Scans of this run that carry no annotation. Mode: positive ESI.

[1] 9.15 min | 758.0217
high [20-100%]: 195.003,565.521,756.506,758.020
mid [5-20%]: 117.091,175.132,331.208,563.378,566.521,727.483

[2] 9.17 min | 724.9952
high [20-100%]: 87.046,117.093,203.131,229.143,255.159,261.169,417.247,551.498,591.374,704.465

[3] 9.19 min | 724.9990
high [20-100%]: 87.048,145.089,203.129,229.144,704.474
mid [5-20%]: 117.092,200.126,475.288,704.974,705.471

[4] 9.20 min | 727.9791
high [20-100%]: 727.977
mid [5-20%]: 87.047,203.130,261.171,475.291,533.330,704.473,704.980
low [0-5%]: 117.090,725.829

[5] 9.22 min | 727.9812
high [20-100%]: 87.047,727.982
mid [5-20%]: 203.132,319.215,341.199,417.246,704.479,704.980,705.478,705.976

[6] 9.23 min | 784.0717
high [20-100%]: 115.078,117.093,175.136,186.124,195.005,233.176,291.223,488.338,621.414,781.508

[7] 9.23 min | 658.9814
high [20-100%]: 99.084,102.071,115.081,117.094,157.123,198.865,247.963,457.297,607.394,641.000

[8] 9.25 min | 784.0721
high [20-100%]: 115.079,117.093,118.098,175.136,186.127,215.147,233.177,389.258,505.340,781.504

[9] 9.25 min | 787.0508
high [20-100%]: 787.050
mid [5-20%]: 117.094,175.135,186.128,195.007,233.176,291.218,313.207,389.258,785.535

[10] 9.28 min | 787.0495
high [20-100%]: 117.092,787.049
mid [5-20%]: 115.077,186.127,371.243,449.993,661.463,680.468,756.499,785.536

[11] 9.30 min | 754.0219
high [20-100%]: 87.046,117.093,203.129,565.523
mid [5-20%]: 200.121,261.170,417.251,515.321,733.489,733.997

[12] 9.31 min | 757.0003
high [20-100%]: 87.048,195.006,757.000
mid [5-20%]: 88.048,203.130,341.196,359.205,565.524,733.489,733.995

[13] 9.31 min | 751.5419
high [20-100%]: 87.046,117.093,175.129,200.123,203.131,233.179,261.175,359.205,565.537
mid [5-20%]: 145.089

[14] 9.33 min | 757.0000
high [20-100%]: 195.005,565.524,757.001
mid [5-20%]: 87.048,203.124,341.191,475.290,649.413,707.460,733.491

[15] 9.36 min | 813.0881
high [20-100%]: 115.082,117.092,117.114,175.136,215.146,233.177,291.222,371.244,429.280
mid [5-20%]: 313.205

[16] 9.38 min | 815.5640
high [20-100%]: 815.563
mid [5-20%]: 117.091,175.135,176.137,186.126,215.145,233.176,291.214,313.200,487.320

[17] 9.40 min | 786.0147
high [20-100%]: 786.017
mid [5-20%]: 87.048,101.094,200.123,203.128,261.172,533.329,762.515,763.016,765.500

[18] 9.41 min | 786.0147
high [20-100%]: 786.016
mid [5-20%]: 87.046,200.122,203.129,475.292,762.511,763.002,763.511
low [0-5%]: 255.154,534.332

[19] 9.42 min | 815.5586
high [20-100%]: 175.132,815.561
mid [5-20%]: 115.076,117.093,176.064,233.176,313.197,447.298,719.502,739.502

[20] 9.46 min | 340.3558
high [20-100%]: 340.352
mid [5-20%]: 80.948,88.077,140.053,184.886,199.985,214.110,219.060,228.231,269.118

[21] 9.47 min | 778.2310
high [20-100%]: 167.054,223.063,285.009,299.061,355.067,356.072,357.066,359.029,371.099,429.089

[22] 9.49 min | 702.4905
high [20-100%]: 117.091,157.123,188.107,233.175,290.735,295.189,568.862,681.478,698.944,699.450

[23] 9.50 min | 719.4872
high [20-100%]: 157.123,203.126,206.137,621.403,719.493
mid [5-20%]: 99.081,173.102,233.180,505.334,679.455

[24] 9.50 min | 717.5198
high [20-100%]: 99.081,138.107,157.123,175.137,177.120,186.119,215.158,429.273,436.246,563.376

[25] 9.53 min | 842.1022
high [20-100%]: 117.092,175.132,176.141,186.127,215.143,233.175,291.217,314.201,447.290
mid [5-20%]: 389.255

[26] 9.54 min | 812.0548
high [20-100%]: 87.046,175.133,200.123,203.127,233.172,261.167,429.281
mid [5-20%]: 204.131,533.329,792.031

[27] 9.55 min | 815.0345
high [20-100%]: 87.046,815.038
mid [5-20%]: 115.077,203.128,261.166,341.195,399.234,417.249,533.340,765.500

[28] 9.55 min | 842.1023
high [20-100%]: 117.092,157.103,175.132,186.123,233.176,234.177,291.218,329.183,505.333,737.507

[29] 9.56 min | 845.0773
high [20-100%]: 845.079
mid [5-20%]: 87.046,117.096,175.132,215.150,244.161,389.249,429.286,729.003,843.560

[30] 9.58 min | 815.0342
high [20-100%]: 87.045,203.128,341.190,417.243,815.034
mid [5-20%]: 99.081,206.140,287.197,372.258,418.242

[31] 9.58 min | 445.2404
high [20-100%]: 399.231,443.294,443.334,445.241
mid [5-20%]: 107.971,118.974,156.071,158.967,162.993,341.190

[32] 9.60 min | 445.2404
high [20-100%]: 149.025,341.188,399.236,443.334,445.241
mid [5-20%]: 124.091,183.064,219.266,276.151,386.162

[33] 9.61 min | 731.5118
high [20-100%]: 87.084,99.081,157.123,174.071,178.125,234.182,371.243,429.274,447.336,585.400

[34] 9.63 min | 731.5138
high [20-100%]: 102.075,116.082,117.091,145.091,157.121,215.167,512.664,698.452,712.003,729.010

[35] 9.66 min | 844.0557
high [20-100%]: 87.046,200.121,844.056
mid [5-20%]: 175.130,203.131,233.177,261.167,341.194,533.323,708.450

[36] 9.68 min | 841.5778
high [20-100%]: 87.046,117.093,145.085,200.123,203.129,261.164,359.198,417.240,515.317,516.321

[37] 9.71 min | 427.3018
high [20-100%]: 427.301
mid [5-20%]: 90.977,101.072,132.990,137.132,138.904,198.868,244.096,298.130,425.281

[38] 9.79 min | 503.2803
high [20-100%]: 457.276,503.283
mid [5-20%]: 176.081,184.895,242.282,263.076,399.238,400.234,501.339,501.378

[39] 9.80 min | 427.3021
high [20-100%]: 427.302
mid [5-20%]: 103.014,140.905,153.086,160.040,198.865,203.066,237.164,256.842,411.016

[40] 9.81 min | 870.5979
high [20-100%]: 87.048,175.134,196.867,200.123,203.127,229.140,233.175,261.166,475.293,765.497

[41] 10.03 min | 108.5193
high [20-100%]: 72.940,73.022,77.980,79.949,81.939,84.947,87.004,88.008,98.964,99.951

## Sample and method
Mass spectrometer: maxis
Study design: Untargeted metabolomics of two growth media, cation-adjusted Mueller-Hinton broth and RPMI, each with or without Staphylococcus aureus. The design compares culture against medium-only controls in each medium.
Preparation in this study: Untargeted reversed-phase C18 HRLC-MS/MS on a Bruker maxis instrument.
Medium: CA-MHB
Run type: medium control
Project: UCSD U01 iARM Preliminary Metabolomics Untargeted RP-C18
